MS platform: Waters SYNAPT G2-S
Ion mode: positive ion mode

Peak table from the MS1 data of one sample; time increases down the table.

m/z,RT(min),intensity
159.112,3.32,7.6e1
137.958,3.32,3.6e2
214.916,3.32,2.7e2
413.277,3.32,1.2e2
195.998,3.32,1.0e2
154.979,3.34,2.8e2
284.237,3.34,2.0e2
156.956,3.34,1.4e2
124.950,3.34,1.3e2
93.967,3.34,1.1e2
104.002,3.35,3.8e2
223.905,3.35,1.1e2
230.890,3.36,2.6e2
151.916,3.36,1.7e2
168.950,3.36,1.5e2
131.943,3.36,1.4e2
163.035,3.36,1.3e2
181.102,3.36,1.1e2
92.993,3.36,1.1e2
222.124,3.36,9.6e1
183.092,3.36,8.1e1
127.973,3.36,3.1e2
413.269,3.36,2.8e2
136.916,3.36,1.9e2
197.123,3.36,1.7e2
195.912,3.36,1.7e2
111.003,3.36,1.4e2
269.916,3.36,7.5e1
125.980,3.39,3.0e2
161.093,3.39,1.5e2
109.963,3.39,1.2e2
179.986,3.39,1.2e2
326.906,3.39,1.0e2
156.071,3.39,8.1e1
293.112,3.39,6.2e1
219.934,3.42,1.7e2
192.151,3.42,1.2e2
194.949,3.42,1.1e2
199.146,3.42,9.9e1
170.973,3.42,3.3e2
214.141,3.42,2.4e2
114.959,3.42,2.2e2
194.002,3.42,6.7e1
78.977,3.43,1.6e2
228.893,3.43,1.6e2
190.931,3.43,1.6e2
181.931,3.43,7.4e1
182.957,3.43,2.3e2
138.968,3.43,1.8e2
187.122,3.43,1.7e2
241.883,3.43,1.1e2
162.930,3.43,1.1e2
110.003,3.43,9.4e1
268.910,3.45,2.4e2
279.865,3.45,1.3e2
105.027,3.45,1.3e2
122.054,3.45,7.2e1
140.996,3.46,2.4e2
132.988,3.46,1.1e2
127.950,3.46,6.0e1
140.991,3.47,1.3e2
174.122,3.47,9.3e1
301.076,3.47,2.8e2
92.959,3.47,1.2e2
188.124,3.47,9.7e1
177.943,3.48,1.9e2
126.979,3.48,1.5e2
312.328,3.49,2.0e2
317.052,3.49,1.4e2
114.977,3.49,1.3e2
141.928,3.49,1.0e2
95.967,3.50,3.1e2
149.016,3.50,2.4e2
171.146,3.50,2.3e2
281.101,3.50,1.7e2
193.926,3.50,1.5e2
391.264,3.50,1.4e2
124.949,3.50,1.2e2
367.267,3.50,1.2e2
114.963,3.50,1.9e2
93.967,3.50,1.8e2
192.142,3.50,1.4e2
168.946,3.50,8.8e1
98.967,3.50,7.2e1
115.001,3.51,1.6e2
207.984,3.51,1.4e2
131.075,3.51,1.1e2
111.086,3.51,8.0e1
98.955,3.52,4.1e2
92.992,3.52,1.2e2
170.113,3.52,9.8e1
232.941,3.52,6.4e1
134.936,3.52,3.7e2
413.275,3.52,1.9e2
140.061,3.52,1.6e2
151.917,3.52,1.3e2
258.883,3.52,1.1e2
284.296,3.53,1.4e2
284.235,3.53,1.4e2
429.255,3.53,1.1e2
162.934,3.53,1.0e2
200.140,3.53,3.2e2
140.961,3.53,2.9e2
114.959,3.53,1.9e2
214.917,3.53,1.3e2
135.075,3.53,1.3e2
240.889,3.53,1.2e2
94.956,3.53,1.1e2
218.863,3.53,9.5e1
145.030,3.53,8.2e1
89.064,3.53,7.1e1
136.925,3.54,3.3e2
230.887,3.54,3.0e2
138.983,3.54,1.9e2
175.915,3.54,1.2e2
179.060,3.54,1.1e2
197.124,3.55,2.7e2
102.006,3.55,2.2e2
383.263,3.55,1.6e2
161.092,3.55,1.0e2
192.936,3.55,3.2e2
161.006,3.55,2.8e2
120.005,3.55,1.8e2
112.965,3.55,1.1e2
189.934,3.55,1.0e2
275.887,3.55,8.4e1
209.977,3.56,1.8e2
246.861,3.56,1.8e2
182.130,3.56,1.1e2
168.951,3.56,1.1e2
86.947,3.56,9.8e1
131.945,3.56,8.5e1
187.122,3.57,1.1e2
214.912,3.60,2.7e2
181.104,3.60,1.7e2
105.027,3.60,1.6e2
163.034,3.60,1.4e2
116.022,3.60,1.2e2
94.958,3.61,1.7e2
141.929,3.61,1.4e2
124.950,3.61,7.6e1
100.925,3.62,2.9e2
136.918,3.62,1.1e2
391.267,3.62,6.7e1
99.962,3.63,1.8e2
114.956,3.63,1.4e2
93.968,3.63,1.3e2
195.907,3.64,3.2e2
98.964,3.64,2.0e2
152.975,3.64,1.2e2
140.062,3.64,1.1e2
184.881,3.64,1.0e2
184.988,3.65,2.8e2
122.053,3.65,1.7e2
139.957,3.65,1.4e2
145.949,3.65,7.2e1
118.080,3.65,1.7e2
170.092,3.65,1.5e2
172.971,3.65,1.5e2
284.299,3.65,1.4e2
170.972,3.66,4.3e2
190.927,3.66,1.9e2
200.139,3.66,1.6e2
194.942,3.66,5.5e1
100.950,3.66,3.5e2
171.144,3.66,3.2e2
154.977,3.66,2.7e2
138.966,3.66,1.6e2
429.250,3.66,1.6e2
317.049,3.66,1.2e2
168.993,3.66,1.0e2
144.986,3.66,7.3e1
187.122,3.66,7.3e1
95.966,3.67,2.0e2
114.978,3.67,1.3e2
170.112,3.67,1.1e2
138.983,3.67,9.4e1
150.910,3.67,6.6e1
131.924,3.68,2.7e2
212.970,3.68,1.3e2
217.104,3.68,1.0e2
101.957,3.68,9.8e1
177.943,3.69,1.9e2
112.964,3.69,1.1e2
124.949,3.69,7.8e1
137.958,3.69,3.8e2
145.029,3.69,1.4e2
177.123,3.69,1.2e2
140.961,3.70,2.7e2
109.962,3.70,1.1e2
184.880,3.71,2.2e2
133.921,3.71,1.2e2
413.271,3.72,2.6e2
312.329,3.72,1.6e2
219.933,3.72,1.6e2
140.996,3.72,2.2e2
219.052,3.72,1.6e2
162.932,3.72,1.2e2
218.865,3.72,8.3e1
110.003,3.73,1.6e2
140.955,3.73,1.3e2
250.953,3.73,1.3e2
170.090,3.73,1.1e2
212.916,3.73,1.0e2
134.936,3.74,4.2e2
114.959,3.74,2.2e2
209.978,3.74,1.8e2
156.956,3.74,9.6e1
150.098,3.74,5.8e1
136.915,3.74,1.7e2
93.967,3.74,1.4e2
258.887,3.74,1.1e2
159.111,3.74,7.8e1
199.177,3.75,2.3e2
209.924,3.75,2.1e2
192.945,3.75,1.2e2
281.100,3.75,9.4e1
91.048,3.75,7.6e1
182.957,3.75,3.3e2
184.988,3.75,3.2e2
163.033,3.75,1.4e2
172.972,3.75,1.3e2
130.002,3.75,1.3e2
186.896,3.75,6.6e1
214.913,3.76,2.1e2
141.977,3.76,1.9e2
246.860,3.76,1.8e2
158.969,3.76,1.6e2
181.928,3.76,8.7e1
241.882,3.76,1.6e2
312.324,3.76,1.2e2
86.011,3.76,1.1e2
207.982,3.76,8.1e1
222.956,3.77,5.7e1
105.027,3.78,1.5e2
133.920,3.78,1.4e2
167.088,3.78,1.1e2
193.926,3.78,2.4e2
98.965,3.78,1.9e2
120.004,3.78,1.8e2
200.142,3.81,3.7e2
138.966,3.81,1.9e2
116.023,3.81,1.7e2
217.103,3.83,1.4e2
140.997,3.83,2.1e2
192.937,3.83,1.6e2
181.928,3.83,1.1e2
176.980,3.84,1.8e2
181.104,3.84,1.2e2
284.233,3.84,1.1e2
173.925,3.84,9.3e1
192.155,3.85,3.9e2
268.913,3.85,3.1e2
139.984,3.85,2.5e2
142.957,3.85,2.1e2
118.079,3.85,1.5e2
149.018,3.85,2.6e2
92.960,3.85,1.2e2
179.059,3.85,1.0e2
126.966,3.86,2.3e2
152.974,3.86,1.6e2
199.143,3.86,1.5e2
168.950,3.86,1.1e2
312.328,3.86,2.1e2
142.951,3.86,1.5e2
140.966,3.86,1.0e2
192.141,3.86,9.0e1
250.895,3.87,1.2e2
163.033,3.87,1.1e2
391.265,3.87,1.0e2
296.908,3.87,6.1e1
101.959,3.87,5.5e1
191.939,3.88,3.9e2
136.069,3.88,1.2e2
170.092,3.88,1.1e2
190.931,3.88,2.9e2
140.953,3.88,1.6e2
142.960,3.88,1.4e2
86.946,3.88,1.4e2
98.962,3.88,9.7e1
209.977,3.88,9.6e1
181.981,3.88,8.4e1
154.985,3.88,7.7e1
201.884,3.89,2.0e2
407.241,3.89,7.2e1
136.915,3.90,2.0e2
172.974,3.91,1.4e2
124.950,3.91,1.3e2
242.887,3.91,7.2e1
130.000,3.92,1.7e2
114.978,3.92,1.3e2
187.123,3.92,9.5e1
115.001,3.92,9.2e1
177.945,3.93,1.5e2
92.960,3.93,1.4e2
138.960,3.93,1.1e2
127.974,3.93,3.2e2
131.923,3.93,2.9e2
413.275,3.93,2.1e2
192.944,3.93,1.6e2
109.962,3.93,1.4e2
229.139,3.93,1.3e2
230.887,3.93,3.9e2
184.990,3.93,2.7e2
177.124,3.93,1.4e2
140.961,3.95,2.2e2
112.949,3.95,2.1e2
151.917,3.95,1.4e2
94.958,3.95,1.1e2
161.006,3.96,2.3e2
142.957,3.96,1.9e2
156.957,3.96,1.4e2
100.950,3.97,2.7e2
126.981,3.97,2.0e2
284.239,3.97,1.8e2
98.978,3.97,1.4e2
153.109,3.97,1.1e2
131.997,3.97,1.1e2
168.007,3.97,8.5e1
214.914,3.97,2.8e2
95.964,3.97,1.6e2
149.019,3.98,2.4e2
174.144,3.98,1.9e2
116.969,3.98,1.6e2
219.933,3.98,1.4e2
166.954,3.99,2.1e2
284.297,3.99,1.5e2
122.054,3.99,1.5e2
118.079,3.99,1.3e2
233.098,4.02,3.1e2
104.002,4.03,3.9e2
195.907,4.03,2.4e2
100.925,4.03,1.7e2
105.027,4.03,1.6e2
103.948,4.03,1.3e2
140.084,4.03,1.1e2
155.150,4.03,1.0e2
78.977,4.03,2.2e2
90.969,4.03,1.3e2
195.909,4.04,2.4e2
214.912,4.04,2.3e2
142.960,4.04,2.1e2
429.248,4.04,1.3e2
293.108,4.04,1.2e2
187.124,4.04,1.1e2
191.936,4.05,4.4e2
312.327,4.05,2.2e2
209.977,4.05,9.4e1
296.905,4.05,8.5e1
139.982,4.05,3.5e2
172.128,4.05,1.9e2
179.060,4.05,1.3e2
384.271,4.05,1.3e2
218.924,4.05,1.2e2
413.271,4.05,9.7e1
114.959,4.06,2.1e2
135.075,4.06,1.8e2
94.955,4.06,1.5e2
112.950,4.06,1.2e2
117.927,4.06,8.1e1
115.959,4.06,7.3e1
217.100,4.06,2.6e2
181.929,4.06,2.4e2
184.882,4.06,1.1e2
250.119,4.06,1.0e2
96.930,4.06,6.8e1
145.030,4.07,9.1e1
171.144,4.08,3.5e2
154.976,4.08,3.0e2
102.006,4.08,2.6e2
177.943,4.08,1.7e2
192.944,4.08,1.6e2
168.949,4.08,1.6e2
197.122,4.08,1.5e2
136.070,4.08,1.4e2
89.064,4.08,8.4e1
174.079,4.08,7.0e1
192.936,4.08,2.8e2
111.084,4.08,1.4e2
193.926,4.08,1.3e2
110.002,4.08,9.5e1
162.930,4.09,9.5e1
116.966,4.09,8.9e1
126.979,4.09,8.7e1
241.882,4.09,8.2e1
214.138,4.10,2.1e2
284.292,4.10,1.6e2
161.091,4.10,1.4e2
138.983,4.10,1.0e2
163.107,4.10,8.3e1
230.893,4.10,2.1e2
222.124,4.10,8.4e1
114.960,4.12,2.1e2
140.995,4.12,2.0e2
98.979,4.12,1.2e2
202.889,4.12,1.1e2
140.961,4.13,3.0e2
193.161,4.13,1.1e2
127.974,4.14,1.8e2
139.958,4.14,1.4e2
